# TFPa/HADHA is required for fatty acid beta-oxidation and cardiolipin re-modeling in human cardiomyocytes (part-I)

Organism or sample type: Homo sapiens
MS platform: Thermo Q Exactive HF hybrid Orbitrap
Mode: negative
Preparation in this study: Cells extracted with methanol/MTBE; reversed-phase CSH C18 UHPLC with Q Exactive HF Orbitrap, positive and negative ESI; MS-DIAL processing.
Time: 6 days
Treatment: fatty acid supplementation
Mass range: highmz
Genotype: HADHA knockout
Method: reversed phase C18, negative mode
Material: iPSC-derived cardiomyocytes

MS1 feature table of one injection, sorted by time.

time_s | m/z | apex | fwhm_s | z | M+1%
422 | 1276.8175 | 5.2e4 | 4 | - | -
422 | 1262.8005 | 3.6e4 | 4 | - | -
422 | 1298.7986 | 2.1e4 | 4 | - | -
423 | 1265.3029 | 6.0e4 | 3 | 1 | 98
423 | 1239.2825 | 5.8e4 | 3 | 1 | 83
423 | 1216.7919 | 4.2e4 | 6 | 1 | 79
423 | 1277.8202 | 3.9e4 | 4 | - | -
423 | 1237.2833 | 3.7e4 | 3 | 1 | 120
423 | 1249.3116 | 3.1e4 | 3 | - | -
423 | 1263.8035 | 2.6e4 | 4 | 2 | 206
423 | 1252.7740 | 1.9e4 | 4 | - | -
424 | 1250.3113 | 2.3e4 | 3 | 1 | 63
424 | 1247.3123 | 2.6e4 | 3 | 1 | 123
424 | 1536.1741 | 2.9e4 | 3 | - | -
424 | 1349.1843 | 2.5e4 | 3 | 1 | 93
424 | 1339.8846 | 1.8e4 | 4 | - | -
425 | 1514.1923 | 2.9e4 | 3 | - | -
425 | 1537.1770 | 2.9e4 | 3 | 1 | 57
425 | 1515.1960 | 2.9e4 | 3 | - | -
426 | 1215.7838 | 2.8e4 | 11 | - | -
430 | 1219.8166 | 2.3e4 | 12 | - | -
433 | 1571.2859 | 1.9e4 | 3 | 1 | 108
433 | 1598.3044 | 5.9e4 | 3 | - | -
433 | 1715.4171 | 2.5e4 | 3 | 1 | 63
434 | 1714.4023 | 2.5e4 | 4 | - | -
434 | 1597.3009 | 5.9e4 | 3 | - | -
434 | 1599.3082 | 3.6e4 | 3 | 1 | 41
434 | 1824.3679 | 2.9e4 | 3 | - | -
434 | 1712.3828 | 2.6e4 | 4 | - | -
434 | 1348.1501 | 2.4e4 | 3 | - | -
434 | 1678.3937 | 1.8e4 | 3 | - | -
434 | 1628.3793 | 2.4e4 | 3 | 1 | 97
434 | 1722.3100 | 1.7e4 | 4 | 1 | 105
435 | 1756.3897 | 1.2e5 | 3 | 1 | 109
435 | 1664.3574 | 1.1e5 | 3 | 1 | 104
435 | 1770.4098 | 8.2e4 | 3 | 1 | 112
435 | 1266.1462 | 7.5e4 | 3 | 1 | 85
435 | 1838.3938 | 4.2e4 | 3 | 1 | 102
435 | 1746.3648 | 3.9e4 | 3 | 1 | 101
435 | 1742.3744 | 3.5e4 | 3 | 1 | 109
435 | 1710.3861 | 3.1e4 | 3 | 1 | 101
435 | 1543.2940 | 2.9e4 | 3 | 1 | 104
435 | 1825.3711 | 2.8e4 | 3 | 1 | 61
435 | 1792.3949 | 2.1e4 | 4 | 1 | 93
435 | 1349.1529 | 1.9e4 | 3 | 1 | 54
435 | 1830.3600 | 1.8e4 | 4 | 1 | 117
435 | 1779.3759 | 1.8e4 | 4 | 1 | 59
435 | 1713.3712 | 2.5e4 | 4 | - | -
435 | 1854.3858 | 2.2e4 | 4 | 1 | 102
444 | 1411.9305 | 1.7e4 | 6 | - | -
447 | 1331.2176 | 1.3e5 | 4 | - | -
447 | 1333.2178 | 6.3e4 | 4 | - | -
447 | 1365.8997 | 2.7e4 | 4 | 1 | 80
448 | 1295.2412 | 8.8e4 | 3 | 1 | 49
449 | 1294.2379 | 9.5e4 | 3 | - | -
449 | 1330.2140 | 1.3e5 | 4 | - | -
449 | 1332.2170 | 1.0e5 | 4 | - | -
449 | 1304.1986 | 7.7e4 | 3 | 1 | 90
449 | 1268.2222 | 5.1e4 | 3 | 1 | 90
449 | 1354.2588 | 3.9e4 | 3 | 1 | 101
449 | 1321.3301 | 3.2e4 | 3 | 1 | 127
449 | 1334.2199 | 2.7e4 | 4 | - | -
449 | 1328.2440 | 2.0e4 | 3 | 1 | 93
449 | 1437.9468 | 3.6e4 | 5 | 1 | 71
450 | 1312.3021 | 2.9e4 | 3 | - | -
451 | 1313.3004 | 3.8e4 | 3 | 1 | 80
451 | 1338.3201 | 3.8e4 | 4 | 1 | 123
451 | 1311.3015 | 2.3e4 | 3 | - | -
451 | 1278.1833 | 1.7e4 | 3 | 1 | 97
454 | 1464.9674 | 4.1e4 | 5 | 1 | 52
454 | 1485.9454 | 1.8e4 | 5 | 1 | 96
455 | 1463.9641 | 4.4e4 | 6 | - | -
455 | 1389.8870 | 2.1e4 | 5 | 1 | 91
456 | 1368.9089 | 4.6e4 | 5 | 1 | 44
457 | 1367.9056 | 5.7e4 | 5 | - | -
461 | 1417.9163 | 1.9e4 | 10 | - | -
462 | 1444.9379 | 2.0e4 | 11 | - | -
464 | 1393.9210 | 6.9e4 | 10 | 1 | 79
465 | 1470.9551 | 9.5e4 | 6 | 1 | 47
465 | 1415.8997 | 2.5e4 | 10 | 1 | 86
465 | 1491.9321 | 3.8e4 | 6 | 1 | 90
470 | 1439.9646 | 3.4e4 | 7 | 1 | 84
473 | 1407.9395 | 1.7e4 | 4 | 1 | 89
474 | 1488.9654 | 2.7e4 | 6 | - | -
475 | 1465.9802 | 8.9e4 | 6 | 1 | 82
475 | 1398.3493 | 2.0e4 | 3 | 1 | 69
475 | 1395.3499 | 1.8e4 | 3 | - | -
475 | 1413.3416 | 6.9e4 | 3 | 1 | 104
475 | 1387.3204 | 5.5e4 | 4 | 1 | 95
475 | 1412.3413 | 4.7e4 | 4 | - | -
475 | 1343.9055 | 4.3e4 | 7 | 1 | 81
475 | 1487.9616 | 3.2e4 | 6 | - | -
475 | 1385.3209 | 3.1e4 | 4 | 1 | 127
476 | 1396.3519 | 2.3e4 | 4 | 1 | 119
477 | 1449.8620 | 1.8e4 | 5 | - | -
477 | 1433.9568 | 2.9e4 | 5 | - | -
478 | 1391.9022 | 1.3e5 | 6 | 1 | 83
478 | 1442.9206 | 7.1e4 | 7 | - | -
478 | 1517.9506 | 6.3e4 | 6 | 1 | 93
478 | 1434.9601 | 2.9e4 | 5 | - | -
